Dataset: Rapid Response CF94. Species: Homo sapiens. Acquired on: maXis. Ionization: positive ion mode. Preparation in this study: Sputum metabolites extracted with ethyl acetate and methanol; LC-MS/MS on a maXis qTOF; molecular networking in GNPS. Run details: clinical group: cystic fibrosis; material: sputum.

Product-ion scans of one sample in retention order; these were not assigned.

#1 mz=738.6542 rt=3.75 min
120.077 9
129.105 10
137.082 11
187.106 100
187.145 13
188.110 17
215.135 9
229.157 10
231.170 10
282.184 10
283.130 10
300.191 14
325.204 11
476.775 10
505.239 10
505.337 10
510.294 10
552.240 11
572.294 11
672.821 10
675.288 10
687.106 9

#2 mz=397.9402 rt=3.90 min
103.057 14
110.073 23
113.074 26
120.081 100
121.086 24
145.084 13
166.086 17
175.111 13
239.111 21
249.092 23
263.135 17
267.107 16
268.108 12
289.141 12
304.121 12
339.173 11
371.191 13
377.185 14
378.781 13
388.848 15
393.692 12
395.209 20

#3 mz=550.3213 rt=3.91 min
120.082 53
132.101 19
152.037 14
159.089 18
166.084 53
177.109 21
187.139 24
201.119 18
215.142 37
227.174 22
229.154 100
233.158 19
270.179 14
271.189 15
272.160 17
275.133 16
279.166 38
312.141 14
330.199 21
336.188 26
398.183 18
526.260 15

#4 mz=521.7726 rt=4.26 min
120.081 100
121.081 30
121.098 11
127.076 10
142.923 10
143.116 10
158.954 10
186.056 11
200.157 11
201.120 11
226.775 11
239.116 11
267.129 12
293.176 15
301.153 10
323.203 10
338.672 10
360.151 12
409.187 12
418.269 10
512.770 19
512.827 11

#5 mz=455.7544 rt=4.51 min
120.081 18
139.034 16
140.070 17
169.134 15
177.166 16
201.148 16
211.089 19
215.088 17
229.152 100
242.193 15
255.115 15
259.108 19
282.180 18
298.689 16
337.184 16
338.214 20
342.006 18
348.156 15
374.149 19
392.702 17
394.117 15
398.232 32

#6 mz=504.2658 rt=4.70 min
110.073 13
118.088 15
125.094 15
126.087 18
137.089 13
140.147 14
143.080 15
146.108 16
172.073 17
189.146 13
190.095 17
196.117 16
225.092 26
227.099 14
238.980 14
268.989 15
283.196 14
297.152 16
344.070 14
361.274 15
495.311 14
504.260 100

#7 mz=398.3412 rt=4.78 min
102.066 6
110.071 6
120.080 11
129.108 8
139.093 7
169.051 7
176.019 7
176.080 7
177.118 5
207.086 6
212.006 6
230.034 6
236.975 6
239.115 7
241.124 6
245.066 6
283.099 6
292.130 6
297.180 6
350.207 7
393.814 6
398.340 100

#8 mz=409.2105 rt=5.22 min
121.032 3
125.020 3
142.043 3
164.108 16
170.086 3
170.115 3
172.038 100
173.040 17
174.042 3
186.126 3
190.048 49
191.050 16
191.100 3
215.146 3
230.164 3
263.071 4
270.033 3
271.151 3
335.135 12
336.137 7
353.149 6
354.176 4

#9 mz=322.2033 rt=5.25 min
66.996 12
98.991 11
112.088 15
119.051 11
121.098 21
129.107 9
131.070 11
133.099 10
138.061 12
140.037 100
141.038 13
146.029 12
150.063 10
157.016 12
163.106 9
177.163 9
187.142 13
190.024 12
202.116 13
209.130 12
217.122 9
228.987 10

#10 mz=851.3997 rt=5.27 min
110.071 6
120.085 6
150.066 6
183.182 6
185.162 5
187.104 12
213.158 11
232.119 6
300.196 6
314.201 7
346.201 6
366.177 10
394.307 7
413.970 8
437.192 100
437.261 9
438.197 21
439.198 6
453.190 7
476.757 6
564.297 6
575.515 6

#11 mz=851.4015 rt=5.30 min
104.114 8
110.071 11
120.081 8
132.085 7
136.071 11
184.030 7
184.070 12
185.166 11
213.161 7
272.157 6
295.069 6
295.158 7
299.164 9
381.152 8
386.159 6
408.673 8
437.193 100
438.195 28
438.292 6
439.196 7
456.360 6
519.248 8

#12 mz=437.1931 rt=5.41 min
98.989 11
101.058 7
103.058 7
112.086 8
120.082 11
121.039 7
140.147 7
172.036 8
178.019 9
179.102 7
184.075 16
250.167 7
258.095 7
266.284 7
284.134 7
285.136 8
303.119 7
304.118 7
315.149 8
324.058 8
327.254 8
437.195 100

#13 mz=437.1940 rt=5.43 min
109.070 13
110.079 10
110.104 12
133.092 11
145.051 10
156.095 10
192.992 10
221.103 11
225.025 9
231.121 11
244.133 10
246.915 10
254.243 10
260.923 11
303.117 11
323.225 10
331.026 10
345.207 11
355.224 12
368.969 14
371.765 13
437.195 100

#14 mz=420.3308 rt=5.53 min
70.070 14
71.079 14
92.860 13
93.074 18
95.086 14
105.074 16
107.088 32
109.103 24
119.087 29
121.101 31
125.097 14
133.084 20
135.116 100
136.122 18
149.133 22
153.125 22
177.111 23
191.178 18
195.124 29
196.129 16
233.138 15
319.238 14

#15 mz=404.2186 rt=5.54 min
133.064 12
135.002 11
141.043 12
147.102 12
148.124 11
150.180 14
175.014 40
175.076 14
176.020 24
176.056 14
182.019 11
231.075 41
239.183 12
250.951 11
251.906 11
269.054 12
275.064 73
276.116 14
286.197 16
319.213 11
331.129 100
332.132 23

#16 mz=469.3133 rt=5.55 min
60.031 7
104.107 11
121.080 8
129.102 12
162.006 7
171.061 20
184.071 37
185.074 9
215.138 9
247.055 8
247.077 7
259.114 59
260.118 9
261.127 11
290.190 7
291.240 8
325.279 8
326.273 7
368.865 8
375.130 8
393.171 7
469.312 100

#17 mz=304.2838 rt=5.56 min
110.068 15
111.046 9
111.122 10
118.086 18
122.078 14
125.105 11
142.045 11
144.085 13
158.977 10
161.033 8
182.118 8
192.002 8
192.951 8
194.899 11
203.038 13
227.095 8
227.986 10
242.214 8
242.246 9
256.260 100
257.267 35
286.271 11

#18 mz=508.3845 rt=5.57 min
107.085 33
121.101 24
125.098 20
133.086 26
133.106 15
135.116 100
136.119 22
149.129 15
150.135 11
151.097 40
153.123 29
154.127 12
163.952 12
167.180 12
191.179 59
192.180 23
195.121 18
209.190 17
239.147 12
283.178 29
285.183 12
339.286 14

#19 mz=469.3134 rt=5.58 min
125.000 11
136.004 6
155.004 6
171.064 10
184.070 42
215.087 20
217.103 7
249.109 6
257.106 6
258.108 7
259.114 51
260.112 10
260.161 7
260.204 6
261.003 6
261.126 10
290.149 6
311.013 6
326.298 7
363.248 6
416.193 6
469.311 100

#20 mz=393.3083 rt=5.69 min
81.064 11
95.095 13
112.046 12
126.052 49
127.111 13
136.069 10
162.946 14
172.037 33
173.054 11
180.082 12
190.049 11
215.263 12
233.150 11
266.273 13
268.261 94
269.264 38
290.241 40
291.242 13
319.234 12
335.298 100
336.305 17
379.218 11

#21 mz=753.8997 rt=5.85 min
104.084 18
120.068 41
136.075 100
184.072 35
185.160 27
187.141 44
213.163 17
215.139 19
264.958 17
267.768 17
283.129 68
284.133 23
295.108 17
337.104 18
337.184 21
337.235 39
338.239 23
343.198 25
361.264 26
390.271 26
437.189 47
438.195 32

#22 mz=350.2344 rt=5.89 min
93.061 7
97.110 7
117.999 8
120.050 7
122.027 9
125.001 25
135.115 10
140.037 100
140.065 7
142.034 8
145.137 7
184.071 48
185.075 8
193.092 8
210.968 9
214.968 11
221.224 8
230.136 12
264.264 42
264.294 10
265.263 13
268.256 9

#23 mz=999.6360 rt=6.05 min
136.073 12
184.071 51
185.075 19
314.299 12
339.290 12
370.237 12
408.447 13
480.308 16
496.342 16
497.348 14
518.317 15
520.339 100
521.345 23
522.351 32
523.355 12
524.319 12
536.791 16
542.320 17
544.334 19
545.437 13
599.293 12
726.582 13

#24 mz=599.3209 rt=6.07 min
104.109 5
109.106 6
121.100 9
133.086 15
134.091 6
155.010 21
155.044 5
162.069 5
173.019 6
247.238 8
250.261 5
255.134 7
261.034 8
317.061 7
339.288 100
340.290 21
341.301 40
342.296 12
367.153 5
432.286 6
457.277 6
519.768 5

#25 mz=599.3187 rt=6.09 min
46.986 10
101.080 12
133.085 10
153.125 10
155.011 12
167.049 12
220.964 10
231.136 9
236.235 10
237.106 10
265.242 9
266.249 10
267.263 15
272.285 11
283.066 10
284.291 14
339.242 10
339.289 100
340.291 17
341.302 83
451.224 10
459.249 12

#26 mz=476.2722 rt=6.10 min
120.022 22
120.094 16
121.101 17
124.016 25
125.000 18
155.014 18
164.052 17
167.145 16
183.128 19
184.074 16
195.013 17
216.063 18
267.166 18
284.992 15
308.291 34
313.267 50
314.271 28
335.660 18
339.287 100
415.221 17
433.227 34
434.225 27

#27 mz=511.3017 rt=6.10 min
109.100 21
129.123 15
135.120 15
140.145 13
155.004 18
173.018 21
174.147 14
184.072 100
185.077 26
264.266 22
265.249 23
297.835 15
327.218 13
327.287 21
337.235 19
337.315 13
339.285 98
340.290 26
357.265 13
367.274 14
368.277 20
490.342 15

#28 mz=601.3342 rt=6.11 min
104.107 21
140.143 13
145.996 11
155.010 31
173.018 12
184.071 10
188.938 13
195.180 11
223.132 11
250.255 11
267.265 11
274.093 11
296.136 11
305.155 11
311.291 10
317.060 13
335.074 15
339.132 12
339.287 37
341.302 100
342.308 28
408.154 11

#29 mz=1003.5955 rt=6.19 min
132.101 10
136.159 12
152.992 9
184.072 23
296.293 10
339.288 38
340.294 21
350.281 9
420.229 9
462.289 17
476.271 15
480.309 100
480.375 10
481.320 15
496.344 18
519.325 19
522.352 64
523.358 16
524.304 10
544.328 10
568.273 9
576.140 9

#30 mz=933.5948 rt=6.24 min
104.107 13
184.071 21
243.140 9
269.801 9
313.272 25
339.286 28
340.291 17
341.290 9
367.272 8
436.279 8
453.153 8
454.291 67
455.293 30
457.308 8
476.270 22
480.307 100
481.312 33
482.356 8
485.302 9
496.337 38
498.349 9
518.318 19

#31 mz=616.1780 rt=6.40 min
104.110 40
104.125 11
133.085 22
156.024 9
177.111 10
183.091 11
184.075 10
284.181 12
285.110 9
322.236 10
334.147 12
335.064 9
341.300 10
402.030 10
440.267 9
459.679 10
482.266 9
555.394 14
556.402 14
557.161 12
614.180 11
616.174 100

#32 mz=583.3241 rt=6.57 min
95.086 11
98.985 20
109.104 9
111.115 9
124.115 10
131.079 10
137.135 9
151.153 10
155.009 100
156.011 10
156.187 11
184.071 18
249.253 14
267.267 9
275.166 10
292.116 10
302.110 10
341.302 25
342.302 18
408.427 9
421.734 9
510.264 10

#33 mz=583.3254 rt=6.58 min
95.087 12
109.102 6
111.117 6
113.132 6
120.083 6
123.117 6
140.044 7
155.009 100
156.048 6
184.090 7
225.015 6
248.247 6
267.264 9
267.296 6
316.152 6
317.053 6
341.300 32
341.347 5
342.305 10
343.306 9
365.134 6
467.196 5

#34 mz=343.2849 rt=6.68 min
91.058 13
107.090 13
125.003 14
129.109 12
135.115 11
137.135 15
150.136 15
167.013 14
173.819 12
183.136 12
184.070 100
223.200 13
256.266 14
264.268 49
277.134 11
282.281 12
283.268 14
284.261 12
301.139 45
302.140 34
341.265 16
341.318 14

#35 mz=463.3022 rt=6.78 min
98.987 5
117.075 3
131.087 2
136.023 3
140.039 3
155.009 7
184.071 4
193.026 2
210.969 3
223.141 3
292.297 3
294.314 100
294.361 6
295.316 11
304.236 3
310.316 2
312.323 40
313.332 3
377.191 4
392.292 11
448.314 5
463.302 48

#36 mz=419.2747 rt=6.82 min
95.089 5
99.056 5
109.099 5
114.064 7
127.035 5
130.051 6
137.138 7
142.061 6
153.051 5
171.068 6
175.142 5
180.136 6
180.948 6
181.082 5
190.960 5
198.964 5
215.117 6
280.087 6
309.126 5
319.195 6
362.264 6
419.277 100

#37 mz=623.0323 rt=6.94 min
104.109 36
143.123 26
178.003 25
212.125 27
252.272 25
272.029 25
291.224 32
320.166 24
320.230 25
323.255 93
325.217 32
413.971 36
415.972 24
459.452 27
477.989 31
484.335 24
495.457 25
540.006 50
540.094 24
547.459 24
558.017 32
623.030 100

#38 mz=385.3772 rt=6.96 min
95.087 7
109.066 14
109.103 8
115.079 6
121.098 6
123.077 6
125.000 6
145.017 6
148.112 7
170.037 6
184.076 6
204.978 6
227.048 7
239.122 7
258.086 6
293.055 7
295.192 5
322.157 7
324.326 100
325.327 37
331.170 5
331.219 7

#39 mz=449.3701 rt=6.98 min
95.042 15
100.022 14
109.103 24
126.053 58
133.090 16
149.030 14
155.010 12
237.995 13
295.192 13
324.323 48
325.327 20
329.162 15
346.305 53
347.307 23
357.235 12
362.264 13
391.273 13
391.362 100
391.407 23
391.442 13
392.365 25
449.371 20

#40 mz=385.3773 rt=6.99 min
71.007 6
136.937 7
147.112 5
149.093 5
149.130 5
156.071 6
163.015 9
172.075 7
191.067 5
219.153 6
223.084 6
225.042 6
236.287 6
245.069 6
246.730 5
255.150 5
265.152 6
324.115 6
324.323 100
324.946 5
325.328 21
327.243 5

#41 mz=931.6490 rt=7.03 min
119.996 4
155.008 4
246.084 4
294.111 4
295.155 4
297.236 15
299.257 5
326.007 5
426.294 5
448.305 4
466.328 100
467.328 30
467.412 4
470.343 5
481.321 5
488.311 4
503.203 4
593.347 5
613.370 4
637.303 4
727.553 5
816.588 4

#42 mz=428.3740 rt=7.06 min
97.106 12
122.095 10
132.102 12
137.133 20
153.127 10
156.143 22
161.137 11
162.044 10
165.098 10
170.027 13
174.150 36
245.125 10
267.257 11
271.145 10
297.277 21
311.289 12
316.074 10
319.203 10
320.216 11
324.324 100
325.326 23
339.216 11

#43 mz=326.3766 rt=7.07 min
82.975 5
91.057 7
97.062 5
119.088 8
120.093 7
131.086 7
147.073 5
161.084 7
165.143 5
179.084 7
182.078 9
184.206 8
186.219 85
187.220 11
207.123 5
213.041 6
243.063 5
258.114 6
260.987 6
262.254 6
289.807 6
326.375 100

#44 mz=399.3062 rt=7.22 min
93.073 7
98.095 7
98.985 8
105.070 8
111.078 7
125.001 7
133.003 8
154.945 7
163.017 13
172.138 10
184.074 15
200.078 7
217.104 9
256.011 7
286.154 8
337.195 9
338.935 8
339.213 10
355.217 7
362.351 9
371.777 7
399.306 100

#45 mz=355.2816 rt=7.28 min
101.044 13
111.082 12
119.089 13
121.107 13
125.000 21
125.134 11
126.004 10
135.078 10
142.130 13
161.094 11
184.072 100
185.076 20
205.080 15
236.243 11
262.250 15
264.261 31
265.278 12
300.840 14
303.189 11
311.219 10
313.105 10
355.278 12

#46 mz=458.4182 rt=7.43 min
96.090 13
116.115 19
131.118 13
133.086 13
137.137 14
137.970 12
151.083 14
156.139 68
174.148 100
175.119 12
175.147 24
193.161 14
195.016 13
262.305 14
264.263 12
325.308 65
326.309 17
327.316 13
331.268 13
345.181 20
361.172 12
440.429 12

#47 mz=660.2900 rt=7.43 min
91.057 41
143.121 31
144.066 36
179.033 36
184.071 94
204.091 31
259.089 33
267.125 30
274.102 30
284.191 35
300.189 28
304.263 28
329.245 28
331.171 29
337.013 39
371.233 30
376.213 34
435.326 34
499.385 28
538.358 29
599.361 28
660.289 100

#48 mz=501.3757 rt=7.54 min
88.036 7
121.065 7
125.069 8
131.082 7
147.117 7
159.067 10
166.056 7
184.073 14
236.232 7
247.077 7
262.253 7
295.120 6
323.800 6
346.234 8
355.216 6
367.172 10
390.161 7
439.282 7
439.337 7
457.354 8
470.950 6
501.375 100

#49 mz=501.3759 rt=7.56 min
99.044 4
129.066 4
131.063 5
164.003 6
171.057 4
180.966 5
211.061 4
264.263 7
265.265 4
303.130 5
309.129 4
323.220 4
324.079 6
324.254 5
351.170 4
373.269 6
378.270 4
390.813 5
416.286 4
450.278 4
479.338 6
501.376 100

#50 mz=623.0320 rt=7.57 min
104.109 41
137.005 35
138.054 21
154.048 17
186.785 25
188.094 18
191.039 17
224.059 18
296.139 20
298.260 20
330.147 19
343.226 17
395.974 20
415.967 19
415.994 19
519.383 16
540.006 62
556.504 17
585.268 19
620.501 25
621.516 21
623.031 100

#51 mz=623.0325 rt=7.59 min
104.106 27
119.092 20
155.094 19
184.068 42
203.118 18
203.143 23
291.118 18
293.170 18
293.212 21
295.117 18
328.218 23
337.199 18
383.270 19
477.984 25
494.997 18
540.003 40
558.021 30
602.011 18
616.919 19
620.652 18
621.501 19
623.034 100

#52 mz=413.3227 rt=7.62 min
99.964 10
104.104 8
111.114 12
124.996 17
151.156 10
153.053 16
164.108 8
165.161 8
184.072 20
185.124 8
209.073 8
211.087 7
221.224 10
269.305 9
280.294 7
317.206 8
319.359 8
321.230 7
331.218 7
338.196 9
396.018 7
413.324 100

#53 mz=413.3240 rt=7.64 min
102.140 8
105.070 8
109.099 8
145.098 8
159.122 10
161.059 8
171.064 9
175.037 9
175.150 8
184.071 8
251.102 9
271.115 8
282.320 8
295.230 9
302.290 8
307.109 9
319.195 16
340.209 8
352.360 11
373.269 8
405.172 8
413.322 100

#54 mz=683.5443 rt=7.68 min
120.967 4
146.987 4
151.092 4
161.129 5
184.070 9
259.307 4
287.187 4
307.172 4
331.094 5
338.038 4
351.247 29
351.311 4
353.263 100
354.265 31
355.267 6
365.266 4
378.329 5
379.307 4
390.122 4
405.216 4
418.288 4
495.401 5

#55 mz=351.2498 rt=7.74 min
78.003 13
91.057 15
95.083 15
109.099 15
113.060 16
121.017 19
125.001 58
127.087 13
134.100 13
136.110 12
138.138 15
148.085 14
157.103 16
179.145 14
183.866 13
184.071 100
231.136 12
251.108 14
256.267 13
262.244 13
264.266 69
343.185 14

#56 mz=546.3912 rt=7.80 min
119.085 38
133.081 21
137.058 12
155.007 18
179.076 13
184.071 11
195.005 11
213.157 13
225.078 11
281.306 12
292.307 12
323.328 12
330.043 12
343.237 12
350.765 12
351.216 12
374.377 100
375.377 24
376.375 16
379.904 11
392.387 34
500.311 21

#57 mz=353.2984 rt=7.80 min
111.082 7
125.000 8
125.016 7
125.163 6
126.834 6
132.090 6
139.151 6
145.104 7
147.943 7
149.134 7
152.145 6
184.073 100
185.074 12
186.080 9
189.014 7
193.162 6
252.269 6
262.244 7
264.265 33
289.287 6
321.312 6
335.298 6

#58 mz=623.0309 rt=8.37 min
104.110 67
106.074 22
133.083 26
138.057 25
161.119 19
186.074 18
219.106 23
222.082 28
263.168 20
266.114 21
266.137 18
292.201 20
367.321 18
401.197 18
433.295 22
477.994 18
515.630 29
539.183 21
540.000 23
558.013 27
621.484 26
623.034 100

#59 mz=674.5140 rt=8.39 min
107.086 15
125.018 13
184.071 100
184.110 14
185.105 14
186.075 15
266.277 12
270.873 13
279.273 15
307.294 11
311.255 21
312.264 17
313.265 11
315.227 12
317.075 13
334.321 16
337.327 17
364.262 19
377.378 14
381.301 27
535.468 23
550.216 13

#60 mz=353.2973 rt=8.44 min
94.049 10
99.043 8
113.052 9
114.079 9
121.102 10
124.997 9
125.129 8
140.140 7
145.058 8
173.128 8
178.048 7
184.071 100
185.074 20
194.049 9
197.143 8
217.063 8
264.271 19
284.301 9
305.287 8
319.288 8
338.171 8
344.289 8

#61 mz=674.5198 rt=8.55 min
93.895 6
104.108 7
121.100 13
123.081 7
135.115 7
140.065 8
151.085 8
159.107 7
175.137 7
177.110 7
184.071 100
201.021 7
279.267 9
285.243 11
288.273 6
311.254 16
313.280 6
322.228 7
339.290 9
364.257 7
365.259 8
444.242 7

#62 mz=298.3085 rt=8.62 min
87.900 10
96.090 11
102.094 18
111.080 12
116.109 27
123.116 10
124.087 10
130.126 13
142.121 10
155.141 8
160.081 11
161.109 11
162.062 14
168.135 8
190.131 8
213.104 10
214.139 8
226.129 11
241.120 12
280.300 11
296.293 8
298.308 100

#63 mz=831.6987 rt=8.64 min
86.083 2
146.978 2
184.072 100
185.075 13
186.077 3
236.238 8
264.266 5
474.465 6
475.465 4
476.485 3
492.475 24
493.475 6
773.511 3
816.586 7
